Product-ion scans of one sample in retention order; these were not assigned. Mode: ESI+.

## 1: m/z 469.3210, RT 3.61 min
+++ (> 20 %) at m/z 413.079.
++ (5–20 %) at m/z 102.093 177.054 277.109 386.932 395.062 398.049 398.068 414.084 431.086.

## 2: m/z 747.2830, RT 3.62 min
+++ (> 20 %) at m/z 145.029 177.056 229.032 379.091 409.097 409.116 565.519 600.044 632.630 668.130.

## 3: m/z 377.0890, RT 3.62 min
+++ (> 20 %) at m/z 359.106 360.110.
++ (5–20 %) at m/z 145.032 177.054 293.054 293.989 315.115 335.067 337.026 339.049.

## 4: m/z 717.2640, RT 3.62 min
+++ (> 20 %) at m/z 145.031 177.056 323.094 345.051 361.093 363.065 379.089 379.102 431.104 656.172.

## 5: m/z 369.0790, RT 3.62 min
+++ (> 20 %) at m/z 175.040 207.066 281.089 307.151 315.196 327.081 328.086 350.010 351.085 354.102.

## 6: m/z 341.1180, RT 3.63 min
+++ (> 20 %) at m/z 305.132 306.134 323.142.
++ (5–20 %) at m/z 256.219 293.130 294.101 301.076 324.146 326.108 327.094.

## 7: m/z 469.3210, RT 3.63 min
+++ (> 20 %) at m/z 248.063 265.011 319.961 365.018 369.092 413.067 413.089 430.074 431.165 439.124.

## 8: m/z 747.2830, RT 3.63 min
+++ (> 20 %) at m/z 175.034 177.055 207.070 391.110 393.077 409.110 410.105.
++ (5–20 %) at m/z 177.042 207.058 351.056.

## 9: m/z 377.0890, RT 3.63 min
+++ (> 20 %) at m/z 145.029 177.054 214.021 267.072 295.064 297.061 359.098 359.120 359.187 360.178.

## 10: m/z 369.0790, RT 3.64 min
+++ (> 20 %) at m/z 207.065 217.086 237.162 263.081 281.091 282.988 303.198 315.186 323.095 327.078.

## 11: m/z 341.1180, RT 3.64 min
+++ (> 20 %) at m/z 301.074 305.134 323.143.
++ (5–20 %) at m/z 281.070 283.114 294.140 295.115 299.110 299.141 306.137.

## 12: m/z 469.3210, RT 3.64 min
+++ (> 20 %) at m/z 123.115 202.111 213.009 246.997 287.000 397.109 398.078 426.074 427.100 469.323.

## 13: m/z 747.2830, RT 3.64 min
+++ (> 20 %) at m/z 268.103 291.999 390.114 391.099 409.092 409.112 476.816 526.600 540.968 702.337.

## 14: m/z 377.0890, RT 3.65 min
+++ (> 20 %) at m/z 145.028 279.063 299.180 303.064 336.101 337.068 340.241 359.065 361.196 363.172.

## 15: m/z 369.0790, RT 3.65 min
+++ (> 20 %) at m/z 190.072 207.064 217.075 217.090 220.993 291.062 296.098 310.078 327.074 330.065.

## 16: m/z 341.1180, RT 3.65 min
+++ (> 20 %) at m/z 281.100 296.110 301.069 301.084 304.077 305.132 323.137.
++ (5–20 %) at m/z 261.058 313.109 323.155.

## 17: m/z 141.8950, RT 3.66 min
+++ (> 20 %) at m/z 102.014.
++ (5–20 %) at m/z 60.987.
+ (≤ 5 %) at m/z 103.016 103.955 120.024 129.074.

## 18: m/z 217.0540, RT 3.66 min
+++ (> 20 %) at m/z 96.960 112.966 130.066 133.928 134.035 153.048 171.111 177.050 179.110 201.041.

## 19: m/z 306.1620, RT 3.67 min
+++ (> 20 %) at m/z 204.942 206.923 220.988 224.933 238.997 247.950 250.963 266.995.
++ (5–20 %) at m/z 222.952 288.194.

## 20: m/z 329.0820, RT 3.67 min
+++ (> 20 %) at m/z 195.929 197.927 243.097 271.023 287.032 291.047 291.085 299.091 315.061 315.074.

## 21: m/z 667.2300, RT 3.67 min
+++ (> 20 %) at m/z 421.114.
++ (5–20 %) at m/z 145.031 403.082 403.106 422.116 622.072.
+ (≤ 5 %) at m/z 211.105 368.048 413.107 503.075.

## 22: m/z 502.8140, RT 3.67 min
+++ (> 20 %) at m/z 144.052 195.119 259.092 359.053 399.160 429.972 462.058 465.320 487.100 487.124.

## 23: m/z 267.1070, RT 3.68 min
+++ (> 20 %) at m/z 220.987 225.067 226.066 238.998.
++ (5–20 %) at m/z 206.969 222.958 222.981 232.006 249.148 251.112.

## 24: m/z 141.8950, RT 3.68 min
+++ (> 20 %) at m/z 102.014 116.049.
++ (5–20 %) at m/z 60.986 89.040 103.956 120.025.
+ (≤ 5 %) at m/z 60.993 117.050 127.051 129.069.

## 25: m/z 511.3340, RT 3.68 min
+++ (> 20 %) at m/z 145.033 323.092 341.043 349.064 352.066 353.070 372.140 429.070 467.210 473.132.

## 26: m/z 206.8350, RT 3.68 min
+++ (> 20 %) at m/z 96.960 119.051 119.089 146.971 149.107 164.977 165.007 166.960 169.046 181.081.

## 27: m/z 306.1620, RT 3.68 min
+++ (> 20 %) at m/z 206.921 220.989 227.006 250.968 267.084 269.088 269.104 288.189 290.163 290.212.

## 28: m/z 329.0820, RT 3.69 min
+++ (> 20 %) at m/z 164.866 251.089 269.095 270.098 271.097 291.115 292.110 310.126 312.120 315.045.

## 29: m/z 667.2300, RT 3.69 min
+++ (> 20 %) at m/z 421.110.
++ (5–20 %) at m/z 177.057 331.078 403.097 422.110 422.130 631.264.
+ (≤ 5 %) at m/z 163.083 363.071 404.094.

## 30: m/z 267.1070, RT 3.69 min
+++ (> 20 %) at m/z 233.074 251.084.
++ (5–20 %) at m/z 189.104 211.056 211.074 220.991 227.085 252.086 252.114 252.166.

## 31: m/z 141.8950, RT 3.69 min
+++ (> 20 %) at m/z 102.014.
++ (5–20 %) at m/z 60.987 100.040 103.952 116.048 120.027.
+ (≤ 5 %) at m/z 103.020 117.070 129.060.

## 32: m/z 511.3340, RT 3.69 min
+++ (> 20 %) at m/z 431.200 433.212 449.211 459.193 477.206 478.210 495.217.
++ (5–20 %) at m/z 269.097 415.204 450.214.

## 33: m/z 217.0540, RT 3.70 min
+++ (> 20 %) at m/z 92.902 96.961 113.021 133.928 155.073 156.064 173.067 178.017 187.032 201.049.

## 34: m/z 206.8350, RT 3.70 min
+++ (> 20 %) at m/z 95.049 119.048 147.042 148.044 148.106 166.958 167.025 167.935 169.046 190.154.

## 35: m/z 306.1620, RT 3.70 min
+++ (> 20 %) at m/z 136.064 162.076 251.087 269.095 290.162 290.215.
++ (5–20 %) at m/z 207.096 225.105 288.198 291.160.

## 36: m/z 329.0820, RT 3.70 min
+++ (> 20 %) at m/z 207.098 225.108 249.068 251.086 269.097 270.098 292.116.
++ (5–20 %) at m/z 214.053 233.074 243.116.

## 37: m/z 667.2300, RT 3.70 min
+++ (> 20 %) at m/z 403.102 421.109 422.112.
++ (5–20 %) at m/z 177.057 199.034 287.074 329.083 404.094.
+ (≤ 5 %) at m/z 259.058 361.087.

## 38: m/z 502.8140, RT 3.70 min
+++ (> 20 %) at m/z 83.004 173.101 295.243 341.993 372.327 399.095 400.989 426.134 465.210 467.971.

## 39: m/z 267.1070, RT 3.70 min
+++ (> 20 %) at m/z 199.113 211.052 225.068 226.071 229.063 233.074 248.156 248.174 251.084 251.104.

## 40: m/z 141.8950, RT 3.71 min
+++ (> 20 %) at m/z 102.013.
++ (5–20 %) at m/z 60.986 103.955 115.052 120.025.
+ (≤ 5 %) at m/z 78.999 91.057 103.056 117.070 120.017.

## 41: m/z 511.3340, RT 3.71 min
+++ (> 20 %) at m/z 431.203 433.215 449.215 459.193 471.178 477.202 493.167.
++ (5–20 %) at m/z 227.058 265.080 449.198.

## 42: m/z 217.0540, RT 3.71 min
+++ (> 20 %) at m/z 96.963 97.055 118.071 137.986 141.007 157.041 161.076 178.014 198.072 201.047.

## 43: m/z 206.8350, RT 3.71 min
+++ (> 20 %) at m/z 167.028.
++ (5–20 %) at m/z 152.003 165.013 166.000 169.040 185.038 192.042.
+ (≤ 5 %) at m/z 149.061 175.035 189.084.

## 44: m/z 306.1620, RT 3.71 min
+++ (> 20 %) at m/z 136.063 162.080 225.021 227.060 288.198 290.160.
++ (5–20 %) at m/z 209.054 265.093 269.101 291.164.

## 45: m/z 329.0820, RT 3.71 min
+++ (> 20 %) at m/z 158.061 160.991 228.018 229.021 247.020 291.117.
++ (5–20 %) at m/z 142.067 226.028 249.037 269.096.

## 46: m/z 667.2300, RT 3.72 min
+++ (> 20 %) at m/z 379.098 403.099 421.110 422.116 499.101.
++ (5–20 %) at m/z 177.052 404.107 443.140 499.175 651.183.

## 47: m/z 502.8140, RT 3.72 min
+++ (> 20 %) at m/z 213.076 348.140 403.074 461.092 462.083 463.093 463.116 465.094 469.241 485.253.

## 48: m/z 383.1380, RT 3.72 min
+++ (> 20 %) at m/z 231.081 319.149 337.159 339.175 355.170 365.154.
++ (5–20 %) at m/z 213.071 321.164 338.162 340.178.

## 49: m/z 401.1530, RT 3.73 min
+++ (> 20 %) at m/z 383.165.
++ (5–20 %) at m/z 337.160 339.175 355.170 384.168.
+ (≤ 5 %) at m/z 231.081 319.149 321.164 365.154 385.171.

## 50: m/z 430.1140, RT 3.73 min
+++ (> 20 %) at m/z 198.034 225.021 243.032 412.119 413.125.
++ (5–20 %) at m/z 196.019 224.017 242.031 244.037 370.108.

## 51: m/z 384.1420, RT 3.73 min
+++ (> 20 %) at m/z 231.082 319.149 337.159 338.162 339.174 355.170 365.154.
++ (5–20 %) at m/z 213.071 321.163 340.178.

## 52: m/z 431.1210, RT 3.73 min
+++ (> 20 %) at m/z 225.021 243.032 412.119 413.124.
++ (5–20 %) at m/z 196.018 198.034 224.019 244.036 370.108 414.128.

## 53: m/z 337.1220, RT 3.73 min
+++ (> 20 %) at m/z 301.138 319.147 321.165.
++ (5–20 %) at m/z 177.056 257.076 320.150 322.166.
+ (≤ 5 %) at m/z 283.127 291.115 295.113.

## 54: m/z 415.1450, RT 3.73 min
+++ (> 20 %) at m/z 209.048 227.060.
++ (5–20 %) at m/z 228.060 332.931 373.191.
+ (≤ 5 %) at m/z 210.052 245.053 245.075 374.203 387.137.

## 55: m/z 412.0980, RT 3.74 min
+++ (> 20 %) at m/z 227.060 371.183 372.186.
++ (5–20 %) at m/z 196.017 198.035 209.046 243.031 373.191.
+ (≤ 5 %) at m/z 155.988 370.108.

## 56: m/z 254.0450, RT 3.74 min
+++ (> 20 %) at m/z 195.059 213.070.
++ (5–20 %) at m/z 157.045 167.029 177.050 209.042 214.072 239.085 239.183.
+ (≤ 5 %) at m/z 235.050.

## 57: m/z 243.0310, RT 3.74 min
+++ (> 20 %) at m/z 120.083 161.094 172.087 177.070 198.065 199.076 224.059.
++ (5–20 %) at m/z 159.065 183.079 206.004.

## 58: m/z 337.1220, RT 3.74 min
+++ (> 20 %) at m/z 319.148 320.154.
++ (5–20 %) at m/z 119.090 295.084 297.123 300.048 300.070 301.143 321.082 321.163.

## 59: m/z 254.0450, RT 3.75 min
+++ (> 20 %) at m/z 195.060 213.072.
++ (5–20 %) at m/z 170.085 173.027 177.049 199.115 211.147 214.070 239.091 240.117.

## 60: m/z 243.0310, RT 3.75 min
+++ (> 20 %) at m/z 173.094 180.091 185.074 197.134 200.078 201.079 203.035 205.127 210.105 234.007.

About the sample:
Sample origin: Lecanicillium psalliotae
Acquired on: Xevo TQ MS
Medium: brown rice
Strain: H35
Study: L psaliote H35 pure compared on three substrates
